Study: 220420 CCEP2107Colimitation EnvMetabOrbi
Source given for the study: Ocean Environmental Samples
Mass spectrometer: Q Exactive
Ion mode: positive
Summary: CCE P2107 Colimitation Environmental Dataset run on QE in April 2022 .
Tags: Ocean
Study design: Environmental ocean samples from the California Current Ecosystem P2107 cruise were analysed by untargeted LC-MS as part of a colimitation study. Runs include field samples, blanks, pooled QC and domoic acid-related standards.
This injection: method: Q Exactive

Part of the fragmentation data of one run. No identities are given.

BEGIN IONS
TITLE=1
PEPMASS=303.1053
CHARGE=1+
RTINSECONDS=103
83.0493 1
84.0447 1
110.0604 1
111.0444 1
112.0758 1
114.0913 3
124.0761 1
128.0707 1
152.0709 2
167.0821 2
168.0659 1
180.1021 2
194.0812 1
241.1557 2
243.1353 1
253.1212 1
258.1819 2
271.0768 1
271.1301 2
285.1241 1
285.1521 1
303.1055 100
END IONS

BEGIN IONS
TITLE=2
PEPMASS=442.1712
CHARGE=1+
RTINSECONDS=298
104.1071 53
184.0734 56
273.1126 46
287.1281 45
301.1075 55
301.1440 53
315.1231 52
329.1019 53
329.1389 74
347.1127 70
357.1342 48
361.1282 57
361.1655 49
375.1073 57
375.1453 56
379.1388 57
389.1604 79
393.1187 61
393.1566 49
407.1333 100
407.1722 90
425.1336 58
END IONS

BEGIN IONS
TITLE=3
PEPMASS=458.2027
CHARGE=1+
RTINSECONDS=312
104.1070 41
113.0598 90
141.0911 40
184.0735 43
243.1020 36
257.1174 41
285.1123 58
299.1279 53
303.1229 44
313.1070 38
317.1388 45
327.1228 49
331.1179 46
345.1334 75
359.1494 38
363.1443 69
373.1284 62
377.1602 57
391.1390 85
405.1543 72
409.1544 54
423.1693 100
END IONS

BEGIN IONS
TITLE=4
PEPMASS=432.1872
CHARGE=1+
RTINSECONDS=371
155.0707 47
217.0867 63
231.1021 60
245.0826 52
259.0984 65
263.0933 46
277.1093 76
287.0935 55
291.1248 59
305.1043 87
305.1407 49
319.1201 69
319.1566 47
323.1151 69
333.0990 46
337.1308 100
351.1091 46
351.1470 50
365.1253 94
365.1626 62
383.1366 86
397.1523 66
END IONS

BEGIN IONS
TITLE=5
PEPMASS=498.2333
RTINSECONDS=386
109.0648 41
137.0598 79
155.0704 100
184.0735 64
269.1173 35
297.1124 37
311.1278 45
325.1437 42
343.1178 39
353.1386 43
357.1332 45
371.1121 45
371.1498 42
385.1664 61
403.1384 60
403.1765 45
413.1612 38
431.1310 39
431.1813 48
445.1910 41
449.1443 56
463.2075 58
END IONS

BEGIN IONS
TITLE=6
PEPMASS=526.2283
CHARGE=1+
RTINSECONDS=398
95.0493 51
107.0856 45
109.0649 50
239.1080 41
241.1238 44
293.1170 48
311.1277 46
325.1071 42
325.1438 46
339.1228 52
353.1387 69
371.1492 56
381.1306 54
385.1677 45
399.1431 59
413.1590 68
417.1545 47
431.1745 65
441.1479 51
459.1667 100
477.1815 69
491.1910 81
END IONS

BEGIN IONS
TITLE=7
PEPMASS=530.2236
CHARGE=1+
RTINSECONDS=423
109.0649 50
167.0706 63
181.0862 51
283.0964 56
297.1121 59
315.1227 61
325.1070 59
329.1389 55
343.1178 74
357.1331 60
371.1121 61
375.1436 53
385.1241 61
403.1349 90
417.1510 60
421.1455 60
431.1256 65
435.1632 100
449.1343 59
463.1513 89
481.1652 80
495.1797 60
END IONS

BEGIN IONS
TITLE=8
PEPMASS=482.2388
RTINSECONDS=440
104.1071 74
184.0735 69
295.1328 55
299.1282 56
309.1486 55
313.1435 57
327.1228 70
327.1595 56
337.1434 57
341.1385 58
355.1171 60
355.1547 69
369.1703 69
373.1275 62
387.1430 78
387.1814 82
405.1490 54
415.1819 100
433.1363 82
433.1992 74
447.2110 68
450.2115 60
END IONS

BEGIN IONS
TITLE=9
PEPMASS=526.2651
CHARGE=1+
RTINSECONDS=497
95.0493 68
107.0856 63
109.0649 60
119.0857 67
123.0806 57
173.0963 60
297.1487 57
311.1283 71
325.1435 57
339.1600 64
353.1757 65
357.1335 64
367.1548 67
371.1483 68
399.1357 67
399.1859 79
417.1492 83
427.1800 62
431.1573 56
431.2175 73
459.2104 100
477.1638 82
END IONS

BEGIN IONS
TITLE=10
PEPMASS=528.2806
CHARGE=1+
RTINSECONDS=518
109.0650 76
119.0856 57
123.0805 55
167.0706 59
215.1078 55
285.1125 53
295.1330 53
299.1276 53
309.1120 54
313.1440 53
327.1231 60
341.1387 74
369.1317 66
373.1656 58
387.1431 69
401.1560 95
419.1684 74
429.1464 59
433.1814 64
447.1595 78
461.1700 60
479.1916 100
END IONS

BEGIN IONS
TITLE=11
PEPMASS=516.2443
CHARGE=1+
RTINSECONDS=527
109.0649 59
123.0805 57
167.0707 55
181.0865 54
269.1169 58
273.1119 60
287.1278 56
297.1122 65
301.1439 58
315.1230 73
329.1386 72
347.1492 61
357.1331 63
375.1441 86
389.1595 86
403.1328 58
407.1714 94
417.1490 65
421.1865 54
435.1622 86
449.1741 76
467.1918 100
END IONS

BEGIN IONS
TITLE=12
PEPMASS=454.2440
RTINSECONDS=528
184.0734 43
267.1380 41
285.1125 43
285.1487 45
299.1280 50
299.1645 50
313.1438 45
317.1387 45
327.1226 47
327.1596 77
341.1754 43
345.1330 59
345.1704 61
355.1545 40
359.1484 44
359.1860 74
373.1653 49
377.1590 46
387.1809 77
405.1522 65
405.1922 100
419.2109 58
END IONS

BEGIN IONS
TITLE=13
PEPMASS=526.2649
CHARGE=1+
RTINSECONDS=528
104.1071 57
107.0856 56
109.0649 66
119.0855 52
135.0804 51
184.0734 100
189.0915 50
297.1491 52
325.1435 53
339.1594 79
357.1711 52
367.1545 63
371.1881 50
381.1703 58
385.1665 54
399.1828 83
427.1797 57
431.2164 66
445.1905 53
459.2046 100
477.1700 57
477.2245 90
END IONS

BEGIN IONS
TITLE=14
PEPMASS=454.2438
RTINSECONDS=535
104.1071 62
184.0735 100
271.1329 39
285.1123 54
285.1484 42
299.1642 52
313.1070 40
313.1436 42
317.1386 47
327.1223 40
327.1594 88
345.1330 62
345.1701 59
355.1545 41
359.1858 75
373.1654 49
377.1582 44
377.1979 39
387.1807 83
405.1519 58
405.1921 96
419.2094 52
END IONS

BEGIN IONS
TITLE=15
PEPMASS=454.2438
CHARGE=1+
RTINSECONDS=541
104.1071 66
184.0734 70
267.1380 51
285.1122 45
285.1485 56
295.1329 41
299.1280 44
299.1643 60
313.1436 54
327.1594 83
341.1751 43
345.1328 54
345.1698 65
355.1543 53
359.1857 86
373.1654 62
377.1587 46
377.1973 42
387.1807 82
405.1519 57
405.1918 100
419.2093 51
END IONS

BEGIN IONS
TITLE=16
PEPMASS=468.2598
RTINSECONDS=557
107.0856 51
271.1329 52
281.1537 61
299.1279 70
299.1642 58
313.1435 62
313.1802 52
327.1594 68
341.1381 63
341.1751 87
355.1908 52
359.1483 82
359.1863 67
373.1636 52
373.2017 66
387.1420 60
387.1816 60
391.1718 68
401.1961 93
419.1689 100
419.2086 91
433.2294 59
END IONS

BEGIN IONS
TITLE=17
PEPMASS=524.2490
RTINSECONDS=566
81.0701 58
91.0543 79
93.0700 62
95.0856 60
104.1071 100
105.0700 57
107.0857 70
109.0649 76
119.0857 66
121.1013 58
123.0806 53
133.1013 62
135.0806 58
149.0962 56
161.0962 62
337.1432 55
355.1544 59
383.1463 59
397.1590 63
415.1714 74
447.1974 52
475.1877 87
END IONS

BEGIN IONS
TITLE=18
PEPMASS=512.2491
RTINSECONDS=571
93.0700 56
95.0492 49
104.1072 58
107.0856 64
119.0857 55
133.1013 56
135.0805 54
145.1014 53
161.0965 49
167.0709 49
184.0736 61
203.1065 51
283.1327 56
311.1276 59
325.1435 56
343.1544 69
353.1378 52
371.1490 69
385.1638 75
403.1729 88
431.1616 73
463.1891 100
END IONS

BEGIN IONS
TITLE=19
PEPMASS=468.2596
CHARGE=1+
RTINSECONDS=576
104.1071 58
107.0857 38
184.0735 39
239.1448 40
267.1380 43
281.1540 55
299.1281 37
299.1643 48
309.1484 46
313.1435 36
313.1802 49
327.1595 59
341.1751 83
345.1695 35
359.1483 46
359.1859 66
369.1701 55
373.2014 58
387.1809 68
401.1971 68
419.2074 100
433.2254 37
END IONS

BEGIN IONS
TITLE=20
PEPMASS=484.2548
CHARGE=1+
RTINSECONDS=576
93.0701 50
95.0857 51
105.0701 45
107.0857 59
119.0857 56
133.1013 49
135.0805 46
184.0734 46
185.1538 89
199.1695 81
241.1232 47
283.1332 55
297.1490 57
315.1594 55
325.1435 59
343.1542 73
357.1699 82
375.1807 75
385.1625 52
403.1748 86
417.1868 70
435.2034 100
END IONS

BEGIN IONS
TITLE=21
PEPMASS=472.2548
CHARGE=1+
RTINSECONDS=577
107.0856 46
228.1596 69
229.1236 47
229.1627 76
236.1500 70
243.1384 46
270.2031 48
271.1331 67
271.2099 90
285.1487 57
289.1440 46
299.1283 60
303.1594 47
313.1438 78
331.1543 77
345.1697 70
359.1496 57
363.1812 74
373.1652 70
391.1761 100
405.1893 56
423.2057 100
END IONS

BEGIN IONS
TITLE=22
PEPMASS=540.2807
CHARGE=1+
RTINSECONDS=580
93.0700 45
95.0494 42
95.0856 42
104.1072 80
107.0857 49
109.0650 42
119.0857 52
121.1013 43
123.0805 40
133.1014 45
135.0805 54
145.1013 45
147.0806 38
149.0964 38
161.0964 39
167.0705 39
184.0736 100
399.1798 41
413.1960 49
431.2116 46
459.2053 42
491.2333 64
END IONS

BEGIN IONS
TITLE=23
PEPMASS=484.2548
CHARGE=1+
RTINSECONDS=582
81.0702 52
93.0700 55
105.0700 46
107.0856 56
119.0856 60
133.1012 49
135.0804 52
145.1013 46
241.1234 48
255.1395 45
283.1329 62
297.1486 64
315.1594 60
325.1433 57
343.1545 79
357.1695 67
375.1801 73
385.1609 46
403.1729 77
407.2101 47
417.1841 58
435.1987 100
END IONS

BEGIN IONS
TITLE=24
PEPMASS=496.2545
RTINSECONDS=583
93.0701 39
95.0856 35
104.1072 48
105.0701 36
107.0857 44
109.0651 36
119.0857 44
121.1014 43
133.1013 37
135.0805 39
173.0961 38
184.0736 100
309.1486 42
327.1594 41
355.1540 44
369.1691 41
369.2073 36
387.1791 51
415.1706 48
419.2049 35
429.2293 35
447.1944 78
END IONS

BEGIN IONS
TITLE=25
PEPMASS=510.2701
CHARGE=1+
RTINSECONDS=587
81.0702 43
93.0700 55
95.0856 61
104.1071 53
105.0700 48
107.0856 60
109.0650 42
109.1012 40
119.0857 67
121.1013 48
133.1013 52
145.1013 46
149.0962 39
159.1169 42
182.0579 60
184.0735 100
323.1649 39
369.1707 40
383.1833 42
401.1968 41
429.1897 47
461.2173 59
END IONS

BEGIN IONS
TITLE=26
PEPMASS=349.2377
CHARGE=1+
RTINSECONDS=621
81.0701 54
93.0700 49
95.0857 53
107.0856 80
119.0857 58
121.1013 72
133.1013 56
135.0806 53
149.0963 49
159.1169 47
173.1328 47
197.1327 59
211.1483 48
239.1436 50
257.1538 81
257.1900 49
271.2056 46
272.1732 54
299.1611 50
299.2010 67
317.2115 100
349.2422 57
END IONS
